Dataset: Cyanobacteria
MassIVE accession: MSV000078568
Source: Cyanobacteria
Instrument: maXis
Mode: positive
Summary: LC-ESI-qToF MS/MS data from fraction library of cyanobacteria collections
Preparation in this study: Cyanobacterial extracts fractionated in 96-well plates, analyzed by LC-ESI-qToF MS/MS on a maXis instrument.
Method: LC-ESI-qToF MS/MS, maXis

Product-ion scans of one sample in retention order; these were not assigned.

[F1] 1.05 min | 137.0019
m/z       Intensity
97.994    798
98.991    69
100.012   82
106.999   1000
107.999   158
109.023   76
114.989   222
116.004   748
116.931   88
117.007   88
119.981   81
123.995   63
125.005   82
134.983   76

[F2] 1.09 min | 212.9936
m/z       Intensity
89.981    71
97.993    330
106.999   286
116.004   280
117.003   61
134.981   53
135.053   67
137.001   1000
138.000   73
146.006   693
147.009   137
176.008   318
210.921   54
212.990   57

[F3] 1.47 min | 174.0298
m/z       Intensity
90.985    91
97.994    830
98.996    95
104.083   120
107.000   1000
107.996   151
116.006   607
125.014   90
126.008   96
137.001   551
138.951   93
144.986   91
146.007   834
147.004   91

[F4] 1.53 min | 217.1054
m/z       Intensity
97.995    228
107.000   271
116.004   274
137.001   601
137.998   170
139.000   97
140.998   71
146.007   1000
147.003   199
148.004   109
176.009   345
177.007   115
178.943   65
217.105   112

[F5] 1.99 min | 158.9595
m/z       Intensity
97.994    1000
98.993    75
99.990    67
106.999   657
107.962   62
107.997   112
116.005   478
118.002   70
125.011   172
137.002   159
139.001   72
146.007   338
146.971   71
147.006   134

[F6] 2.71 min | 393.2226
m/z       Intensity
102.061   408
103.862   447
149.026   526
150.028   336
259.130   434
272.915   428
276.124   592
277.141   612
317.172   388
334.913   336
359.173   447
361.196   342
375.181   349
391.208   1000

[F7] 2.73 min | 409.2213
m/z       Intensity
193.085   153
194.086   64
213.107   50
275.123   101
277.140   187
293.136   147
294.146   54
305.174   53
375.182   51
375.213   80
377.193   96
378.200   50
407.203   135
409.220   1000

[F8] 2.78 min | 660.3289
m/z       Intensity
174.109   93
210.107   72
225.125   108
306.129   103
326.149   96
373.220   80
384.144   93
511.301   88
610.289   82
642.316   207
642.387   93
643.315   132
644.306   130
660.328   1000

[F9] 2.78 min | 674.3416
m/z       Intensity
110.061   161
131.099   167
199.117   129
280.144   120
301.177   177
306.133   199
324.129   185
427.189   185
439.194   147
654.315   215
656.336   237
657.320   160
672.325   615
674.336   1000

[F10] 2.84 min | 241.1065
m/z       Intensity
105.068   202
121.100   100
127.037   71
130.050   70
135.082   71
139.137   76
143.051   107
162.973   524
163.976   96
164.109   77
180.984   210
205.126   72
213.051   70
241.104   1000

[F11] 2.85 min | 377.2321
m/z       Intensity
114.070   46
150.055   44
181.032   54
193.089   77
194.163   41
195.088   49
202.136   41
240.090   41
261.142   43
310.121   43
333.138   43
362.165   49
375.213   151
377.230   1000

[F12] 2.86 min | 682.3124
m/z       Intensity
152.115   123
193.078   125
355.184   911
425.224   126
579.243   680
580.256   182
581.242   235
597.254   131
660.317   141
661.314   131
668.339   146
679.332   133
680.351   439
682.311   1000

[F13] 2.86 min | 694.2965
m/z       Intensity
244.168   215
294.103   162
306.119   201
367.184   281
376.225   172
593.263   326
674.340   322
676.279   416
676.351   426
677.273   182
678.268   275
678.303   197
692.354   353
694.294   1000

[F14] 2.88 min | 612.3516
m/z       Intensity
116.068   109
195.139   105
261.076   105
261.137   126
267.130   115
299.157   123
310.201   316
413.704   124
493.284   153
594.341   343
595.340   384
596.326   261
597.320   208
612.347   1000

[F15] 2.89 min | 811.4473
m/z       Intensity
193.084   196
221.113   77
277.142   153
293.137   253
294.140   51
359.183   64
375.218   69
406.212   54
407.203   75
409.221   1000
410.223   278
423.199   48
425.217   716
426.219   210

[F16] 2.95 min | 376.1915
m/z       Intensity
130.086   369
213.103   148
254.090   142
261.147   170
262.154   163
280.109   193
280.149   155
297.121   142
298.126   159
328.129   288
344.161   155
346.213   225
360.156   161
376.190   1000

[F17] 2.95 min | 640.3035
m/z       Intensity
240.141   179
244.132   136
257.126   128
278.119   96
280.112   139
286.138   108
304.115   98
318.167   90
322.118   102
608.284   74
620.329   89
622.332   116
638.363   155
640.302   1000

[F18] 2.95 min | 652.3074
m/z       Intensity
240.138   132
244.133   142
276.115   141
280.107   152
286.143   181
322.124   143
499.219   169
632.299   279
633.301   137
634.293   215
635.282   159
648.324   130
650.304   227
652.300   1000

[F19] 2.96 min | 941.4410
m/z       Intensity
242.104   53
342.137   48
365.223   45
388.170   51
414.158   48
420.190   45
457.197   50
479.203   68
510.195   50
665.306   60
855.015   49
902.433   45
924.429   67
941.436   1000

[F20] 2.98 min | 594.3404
m/z       Intensity
184.097   242
208.097   291
244.136   297
251.136   212
262.147   178
269.149   504
276.161   446
287.164   251
314.197   305
397.231   793
548.297   423
562.311   414
566.306   326
580.323   1000

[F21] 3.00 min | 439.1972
m/z       Intensity
161.054   119
175.073   85
193.084   123
259.132   101
261.109   388
293.137   117
307.118   176
335.145   86
373.164   101
405.157   103
405.187   137
437.180   301
437.247   87
439.193   1000

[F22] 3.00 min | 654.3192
m/z       Intensity
187.107   132
240.138   126
244.136   224
280.111   136
286.147   156
325.138   275
410.191   154
535.262   126
608.277   214
622.285   208
633.316   132
640.297   502
652.306   151
654.318   1000

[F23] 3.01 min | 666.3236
m/z       Intensity
104.070   198
185.058   183
280.105   178
283.173   175
339.150   251
422.192   206
645.314   178
646.306   291
647.316   317
648.313   228
662.323   288
663.324   192
664.315   320
666.319   1000

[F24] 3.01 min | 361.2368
m/z       Intensity
133.054   59
143.090   55
185.090   54
196.899   63
199.119   54
203.105   57
215.145   56
217.120   53
230.136   53
305.136   56
336.134   57
345.174   55
359.218   245
361.235   1000

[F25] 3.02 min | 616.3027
m/z       Intensity
184.096   168
224.047   272
244.134   113
246.151   58
280.109   169
534.277   54
570.254   65
595.340   75
596.350   136
597.349   108
598.284   76
600.302   73
602.283   1000
603.285   157

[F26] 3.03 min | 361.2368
m/z       Intensity
131.077   41
138.909   41
144.096   77
164.002   40
164.173   40
185.049   54
187.077   41
201.124   49
279.051   44
303.144   59
332.129   45
343.124   51
359.221   277
361.234   1000

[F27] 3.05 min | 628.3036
m/z       Intensity
190.083   145
224.046   189
244.133   205
276.163   135
310.198   200
608.353   1000
609.356   320
610.343   262
612.301   180
614.280   817
615.281   180
616.295   396
626.356   162
628.301   172

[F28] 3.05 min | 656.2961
m/z       Intensity
224.046   66
242.099   102
325.137   518
326.142   79
327.151   71
410.191   103
535.261   118
536.261   81
573.250   98
620.313   89
640.301   74
642.314   205
654.311   51
656.291   1000

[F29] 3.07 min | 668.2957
m/z       Intensity
242.099   54
295.125   52
321.142   47
325.137   99
339.152   401
340.159   68
422.190   415
423.193   75
506.248   39
585.256   101
588.288   42
632.315   291
633.318   83
668.293   1000

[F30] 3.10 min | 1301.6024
m/z       Intensity
620.311   55
628.300   72
634.318   57
646.301   99
652.299   58
655.281   72
656.291   1000
657.293   350
658.293   338
659.294   188
668.291   982
669.295   351
670.292   294
671.296   161

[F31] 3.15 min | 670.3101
m/z       Intensity
238.105   93
244.131   84
256.115   128
339.152   599
340.156   104
549.278   198
634.329   129
650.263   208
651.264   109
652.258   119
654.256   86
656.330   261
668.292   211
670.307   1000

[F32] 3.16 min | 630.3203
m/z       Intensity
124.038   45
147.080   72
174.109   43
184.096   73
224.047   123
244.133   196
264.157   117
280.109   172
281.111   58
300.140   50
548.295   60
616.299   1000
617.299   203
630.311   122

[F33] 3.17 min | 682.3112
m/z       Intensity
249.083   39
256.117   55
309.141   38
334.162   46
339.153   59
353.168   288
436.206   265
437.212   61
549.275   39
599.269   114
600.275   42
646.330   188
647.333   88
682.309   1000

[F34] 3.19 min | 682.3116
m/z       Intensity
256.119   105
335.157   123
339.153   113
353.168   342
354.169   81
392.176   53
436.206   315
437.205   57
599.271   133
602.300   59
646.330   303
647.335   210
680.293   57
682.308   1000

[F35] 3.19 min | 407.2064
m/z       Intensity
58.071    138
133.059   177
193.086   226
207.066   206
273.111   191
275.126   335
276.129   152
357.167   233
371.188   177
373.197   290
375.179   193
377.189   202
405.185   138
407.202   1000

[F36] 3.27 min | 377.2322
m/z       Intensity
167.062   135
193.084   440
245.152   142
261.147   162
275.125   171
285.121   156
303.193   142
331.166   238
333.173   155
357.200   187
359.218   169
360.224   183
375.214   666
377.229   1000

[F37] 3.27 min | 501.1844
m/z       Intensity
205.121   208
277.139   210
305.171   225
375.213   109
387.099   163
389.232   272
403.240   176
419.231   109
420.243   169
421.256   1000
422.262   339
423.263   146
499.174   121
501.183   377

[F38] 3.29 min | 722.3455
m/z       Intensity
172.078   123
188.128   155
190.085   97
266.168   82
321.083   77
342.154   87
368.141   71
386.165   75
392.210   73
409.242   82
704.332   152
705.344   80
708.300   88
722.340   1000

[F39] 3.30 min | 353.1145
m/z       Intensity
187.154   32
205.123   35
303.151   31
321.087   1000
322.090   194
323.084   265
351.210   38
351.290   31
353.114   659

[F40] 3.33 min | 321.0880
m/z       Intensity
141.045   86
158.877   90
162.974   1000
167.087   107
180.984   261
181.083   106
181.985   130
196.090   128
240.988   941
242.983   167
258.996   115
301.216   90
319.224   162
321.090   100

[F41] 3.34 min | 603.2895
m/z       Intensity
217.105   98
244.971   98
253.054   106
434.176   127
435.211   102
438.181   108
438.249   100
456.194   148
458.253   100
468.755   100
518.237   112
524.194   102
601.311   125
603.288   1000

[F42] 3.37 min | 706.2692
m/z       Intensity
236.090   165
337.136   475
339.154   198
499.173   163
547.254   231
585.247   269
632.314   529
633.317   249
668.289   408
669.287   247
670.287   282
686.320   253
704.266   943
706.267   1000

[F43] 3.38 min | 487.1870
m/z       Intensity
234.133   80
332.248   64
338.089   93
359.221   78
403.252   86
405.260   1000
406.264   331
407.266   78
416.301   187
417.311   74
456.363   156
472.363   231
485.187   269
487.187   488

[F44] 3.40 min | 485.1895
m/z       Intensity
93.094    62
146.095   69
152.989   58
153.051   57
234.035   69
341.681   71
361.239   73
403.242   293
405.262   1000
406.263   371
407.265   88
417.238   67
483.166   109
485.187   391

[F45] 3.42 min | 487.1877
m/z       Intensity
227.096   36
304.213   45
361.239   34
375.216   47
404.246   42
405.261   1000
406.264   322
407.272   54
408.272   34
455.137   41
456.371   58
472.360   65
485.186   414
487.185   501

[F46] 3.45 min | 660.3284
m/z       Intensity
116.071   91
244.133   172
262.154   76
276.159   141
280.111   112
281.108   140
610.281   109
642.314   1000
643.317   588
644.311   651
645.319   119
657.295   97
658.305   85
660.325   459

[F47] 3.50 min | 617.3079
m/z       Intensity
109.098   98
207.137   107
234.089   94
317.136   134
321.077   100
321.143   149
448.191   218
514.240   132
532.257   151
533.253   152
573.289   196
599.296   125
615.231   138
617.302   1000

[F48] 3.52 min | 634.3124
m/z       Intensity
224.047   326
244.132   176
264.157   251
280.114   203
322.101   195
332.171   187
582.254   438
584.256   235
614.287   419
616.298   1000
617.300   253
618.293   516
619.298   151
634.315   170

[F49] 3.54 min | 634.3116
m/z       Intensity
174.111   94
244.135   127
280.106   176
582.257   340
583.261   136
614.282   284
615.291   182
616.299   1000
617.301   367
618.296   209
619.297   200
631.245   87
632.305   151
634.314   287

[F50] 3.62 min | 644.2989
m/z       Intensity
199.105   113
224.052   247
276.160   159
280.110   235
292.109   143
298.127   152
305.139   113
594.248   148
595.254   111
626.289   136
628.294   1000
629.293   405
630.312   484
642.362   152

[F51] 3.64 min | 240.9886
m/z       Intensity
85.043    43
95.079    46
100.120   51
109.131   53
125.059   45
157.108   56
162.078   41
162.973   1000
163.977   57
173.985   50
180.984   335
187.151   44
203.116   49
203.993   45

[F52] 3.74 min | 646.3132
m/z       Intensity
244.132   127
280.111   121
281.107   94
294.109   102
596.270   220
597.273   197
612.260   172
613.266   111
628.298   1000
629.306   306
630.310   638
631.313   334
632.316   87
646.307   263

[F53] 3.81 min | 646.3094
m/z       Intensity
244.134   285
280.110   268
596.270   355
597.277   159
612.266   521
613.270   379
614.263   233
615.269   223
628.299   906
629.300   494
630.313   1000
631.311   271
644.293   477
646.301   450

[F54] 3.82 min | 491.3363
m/z       Intensity
123.114   89
161.094   97
181.059   109
262.160   114
295.203   91
309.143   124
348.227   91
351.133   99
367.169   101
429.671   109
431.322   99
461.326   95
471.114   91
491.333   1000

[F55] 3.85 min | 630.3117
m/z       Intensity
124.106   117
138.094   119
161.130   113
184.091   137
244.135   165
312.114   117
362.926   113
432.199   123
437.198   179
554.248   121
582.256   129
584.249   113
612.302   125
616.303   1000

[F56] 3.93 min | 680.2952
m/z       Intensity
242.098   88
299.159   71
321.141   88
339.151   72
357.040   63
395.190   62
434.183   75
610.265   71
627.284   69
628.283   62
644.317   142
662.272   78
678.320   88
680.293   1000

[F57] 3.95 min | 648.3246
m/z       Intensity
184.098   119
224.049   169
253.158   97
280.112   237
562.310   188
597.278   106
628.300   1000
629.302   327
630.307   934
631.318   446
632.312   335
633.322   118
646.308   204
648.319   266

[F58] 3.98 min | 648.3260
m/z       Intensity
184.098   97
215.095   102
224.045   144
280.109   131
282.114   90
596.271   114
628.299   620
629.304   435
630.313   1000
631.315   326
632.316   360
633.316   142
646.304   108
648.323   170

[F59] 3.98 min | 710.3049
m/z       Intensity
198.079   127
198.115   103
224.089   103
236.119   107
238.080   99
252.121   99
259.108   118
269.079   107
284.137   99
458.189   107
463.259   101
531.220   101
698.464   116
710.300   1000

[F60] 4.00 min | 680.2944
m/z       Intensity
201.056   43
270.147   45
321.146   43
339.151   149
524.226   40
524.376   40
584.659   44
595.803   47
626.294   50
644.315   50
645.312   80
664.266   55
664.311   74
680.289   1000
